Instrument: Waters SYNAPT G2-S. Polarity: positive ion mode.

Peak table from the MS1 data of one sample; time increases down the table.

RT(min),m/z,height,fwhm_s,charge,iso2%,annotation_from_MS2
1.88,790.5360,6.8e4,18,-,-,
1.88,768.5472,3.9e4,26,-,-,
1.88,599.4994,3.7e4,14,1,-,
1.88,744.5483,2.8e4,21,-,-,
1.88,849.4393,2.2e4,23,-,-,
1.88,651.5300,1.2e4,18,-,-,
1.88,133.0858,9.0e3,17,-,-,
1.94,496.3372,4.5e6,14,-,-,LPC 16:0; C24H50NO7P [M+H]+
1.94,184.0729,2.3e5,18,-,-,
1.94,478.3262,1.8e5,14,-,-,
1.94,519.3223,3.1e4,21,-,-,
1.94,385.2712,2.0e4,17,-,-,
1.94,460.2489,1.1e4,25,-,-,
1.94,298.0954,6.5e3,12,-,-,
2.02,365.1552,4.3e4,60,-,-,
2.02,267.1440,1.1e4,35,-,-,
2.08,480.2752,1.1e5,26,1,-,
2.08,596.2964,2.9e4,68,1,-,
2.08,321.1294,2.3e4,46,1,-,
2.08,618.2779,1.4e4,59,-,-,
2.08,277.1035,9.5e3,46,-,-,
2.23,461.2847,1.5e4,38,-,-,
2.23,417.2587,1.2e4,43,1,9,
2.23,373.2334,7.8e3,43,-,-,
2.23,366.1587,6.8e3,51,-,-,
2.29,549.3366,2.0e4,33,-,-,
2.29,505.3102,1.8e4,38,-,-,
2.29,593.3624,1.7e4,33,1,11,
2.29,798.5277,1.6e4,59,-,-,
2.29,552.2352,9.3e3,35,1,-,
2.37,136.0617,4.6e4,42,1,-,
2.37,629.3102,2.9e4,21,1,12,
2.37,673.3360,2.8e4,21,1,16,
2.37,717.3618,2.1e4,21,1,-,
2.37,136.0392,9.3e3,30,-,-,
2.43,796.5198,6.1e4,59,-,-,
2.43,761.3872,2.1e4,17,1,-,
2.43,805.4135,1.7e4,21,1,-,
2.52,844.5196,6.3e4,56,1,31,
2.52,167.0925,1.8e4,30,-,-,
2.52,849.4388,1.6e4,16,-,-,
2.72,426.3551,3.4e4,33,1,-,
2.72,448.3396,2.2e4,37,1,-,
2.72,634.2520,2.1e4,59,1,16,
2.72,428.3700,7.3e3,37,1,-,
2.72,552.3074,6.4e3,38,-,-,
2.78,424.3398,3.1e4,30,1,-,
2.78,400.3398,2.0e4,35,1,-,
2.87,398.3240,7.3e3,30,1,-,
2.93,240.2313,1.6e4,101,1,-,
3.01,467.0711,1.2e4,148,1,-,
3.01,451.0973,9.9e3,127,1,-,
3.14,137.0458,6.6e3,30,-,-,
3.22,462.2646,4.8e5,30,1,8,C26H40NO4S+
3.22,554.2512,1.8e5,30,1,13,C27H33FN7O5+
3.22,592.2071,1.1e5,33,1,20,
3.22,576.2327,4.8e4,56,1,16,
3.22,337.2508,4.6e4,30,1,-,
3.22,538.2767,3.0e4,56,1,6,
3.22,319.2403,1.1e4,30,1,-,
3.22,536.2409,1.1e4,30,1,21,
3.28,183.1127,1.0e4,25,-,-,
3.36,568.3362,1.5e5,30,1,10,LPC 22:6; C30H50NO7P [M+H]+
3.36,608.2975,1.2e4,25,-,-,
3.42,524.3676,2.6e5,26,1,4,LPC 18:0; C26H54NO7P [M+H]+
3.42,544.3361,1.4e5,30,1,-,LPC 20:4; C28H50NO7P [M+H]+
3.42,562.3228,1.2e5,21,1,10,
3.42,582.2918,5.4e4,25,1,-,
3.42,546.3493,4.2e4,26,1,-,C26H54NNaO7P+
3.42,506.3568,9.0e3,30,1,-,
3.51,522.3516,2.0e5,30,1,-,
3.51,560.3064,9.0e4,26,1,-,
3.51,442.3498,2.4e4,30,1,-,
3.51,510.3527,9.6e3,25,1,-,
3.51,705.1280,9.2e3,134,1,56,
3.51,779.1457,9.0e3,190,1,73,
3.51,504.3410,6.7e3,38,1,-,
3.51,580.2761,6.5e3,30,1,-,
3.51,631.1100,6.4e3,134,1,-,
3.57,520.3365,3.5e5,25,1,-,LPC 18:2; C26H50NO7P [M+H]+
3.57,558.2923,1.3e5,25,1,-,
3.57,136.0617,5.5e4,21,-,-,
3.57,184.0729,3.7e4,47,1,-,
3.57,542.3192,3.7e4,33,1,-,
3.57,104.1072,3.1e4,68,1,-,
3.57,502.3261,1.2e4,30,1,-,
3.63,496.3371,1.1e6,26,1,4,LPC 16:0; C24H50NO7P [M+H]+
3.63,534.2925,4.1e5,68,1,9,
3.63,480.2750,9.9e4,67,1,9,
3.63,518.3186,7.6e4,68,-,-,
3.63,478.3264,3.9e4,26,1,7,
3.63,475.2192,1.3e4,75,1,11,
3.63,440.3346,1.0e4,38,1,-,
3.71,494.3211,2.6e4,25,1,-,
3.71,498.2848,1.4e4,30,1,-,
3.71,496.2693,1.3e4,25,1,-,
3.71,532.2768,1.0e4,72,1,-,
3.71,416.3343,9.1e3,30,1,-,
3.71,552.2350,7.4e3,25,1,-,
3.92,526.2893,1.6e4,33,1,-,
3.92,195.1124,1.2e4,25,-,-,
3.92,564.2452,6.4e3,42,1,-,
4.00,502.2894,1.5e4,30,1,21,
4.06,136.0617,7.9e4,25,-,-,
4.06,268.1031,5.8e4,25,1,-,
4.06,482.3210,1.1e4,42,1,-,
4.06,540.2451,7.2e3,35,-,-,
4.13,520.2715,9.2e3,80,1,12,
4.21,615.0865,2.9e5,25,1,12,
4.21,697.1641,2.3e5,25,1,14,
4.21,807.1271,2.1e5,35,1,17,
4.21,606.2922,7.5e4,25,1,17,
4.21,779.2414,5.8e4,30,1,18,
4.21,659.1118,3.3e4,30,1,17,
4.21,759.2035,2.9e4,42,1,-,
4.21,677.1223,2.6e4,30,1,14,
4.21,741.1897,2.6e4,30,1,17,
4.21,519.3222,1.8e4,72,-,-,
4.21,590.3181,1.5e4,25,1,-,
4.21,647.1118,1.4e4,30,1,-,
4.21,681.1900,1.4e4,38,1,-,
4.21,791.1533,1.3e4,43,1,-,
4.21,729.1894,1.2e4,35,1,19,
4.21,564.3226,1.2e4,22,-,-,
4.21,599.1123,1.1e4,38,1,-,
4.21,839.1534,1.1e4,42,1,22,
4.21,584.3030,1.0e4,26,-,-,
4.21,459.2452,7.8e3,72,-,-,
4.21,113.0346,6.8e3,21,-,-,
4.21,841.2780,6.3e3,35,1,-,
4.27,566.3185,1.2e4,30,1,-,
4.27,454.2902,1.2e4,30,1,-,
4.27,492.2457,1.1e4,21,1,-,
4.27,227.1390,9.9e3,26,-,-,
4.27,823.2667,8.7e3,35,1,26,
4.27,313.2723,8.1e3,30,1,-,
4.50,302.1948,9.4e3,42,1,-,
4.62,137.0459,2.0e6,26,1,-,
4.62,462.2648,4.8e5,30,1,7,
4.62,119.0353,5.5e4,26,1,-,
4.62,337.2509,4.9e4,30,1,3,
4.62,110.0351,4.6e4,26,1,-,
4.62,319.2405,1.3e4,30,-,-,
4.62,652.3337,1.1e4,21,1,-,
4.62,560.2588,6.5e3,54,1,-,
4.62,120.0192,6.5e3,26,-,-,
4.76,634.2519,4.4e4,29,1,18,
4.76,618.2778,2.7e4,29,1,-,
5.05,332.3296,2.9e4,324,-,-,
5.05,304.2985,1.5e4,324,-,-,
5.11,240.1011,3.2e5,26,1,1,
5.11,160.1329,8.0e3,24,-,-,
5.19,332.2416,9.9e3,17,-,-,
5.25,596.2958,2.7e4,29,1,8,
5.25,160.0754,8.0e3,17,-,-,
5.25,260.1843,7.6e3,29,-,-,
5.25,166.0720,7.2e3,22,-,-,
5.34,225.1227,2.3e4,22,-,-,
5.34,377.1433,1.4e4,26,1,-,
5.34,243.1328,1.3e4,22,-,-,
5.34,207.1122,8.5e3,26,-,-,
5.48,577.1308,7.8e5,21,1,6,
5.48,594.1572,7.3e5,21,1,6,
5.48,615.0863,4.3e5,16,1,12,
5.48,697.1639,2.3e5,21,1,14,
5.48,676.2347,2.0e5,21,1,8,
5.48,807.1270,1.8e5,21,1,18,
5.48,659.2082,1.7e5,21,1,8,
5.48,786.1980,1.5e5,21,1,12,
5.48,429.1156,1.3e5,26,1,4,C22H21O9+
5.48,621.1565,1.0e5,21,1,7,
5.48,769.1713,8.1e4,21,1,10,
5.48,779.2412,6.3e4,21,1,17,
5.48,758.3120,5.2e4,21,1,13,
5.48,703.2341,4.4e4,21,1,11,
5.48,385.0894,3.8e4,26,1,-,
5.48,599.1123,3.8e4,16,1,-,
5.48,193.0489,3.6e4,21,1,-,
5.48,511.1930,3.3e4,21,1,7,
5.48,681.1900,2.9e4,21,1,-,
5.48,759.2097,2.8e4,64,1,24,
5.48,741.2859,2.7e4,21,1,13,
5.48,237.0748,2.4e4,21,1,-,
5.48,791.1527,2.4e4,21,1,-,
5.48,659.1120,2.2e4,26,1,-,
5.48,493.1826,2.0e4,21,1,-,
5.48,207.0645,1.8e4,26,1,-,
5.48,473.1411,1.7e4,34,1,-,
5.48,301.1420,1.6e4,26,1,-,
5.48,813.1972,1.6e4,21,1,-,
5.48,641.1975,1.4e4,21,1,-,
5.48,729.1897,1.1e4,26,1,-,
5.48,785.3111,1.1e4,21,1,-,
5.48,638.1827,1.1e4,25,1,-,
5.48,647.1120,1.1e4,21,1,-,
5.48,673.2234,1.1e4,21,1,-,
5.48,591.1456,1.1e4,25,1,-,
5.48,149.0232,1.0e4,26,-,-,
5.48,763.2669,9.5e3,21,1,-,
5.48,830.2237,8.8e3,21,1,-,
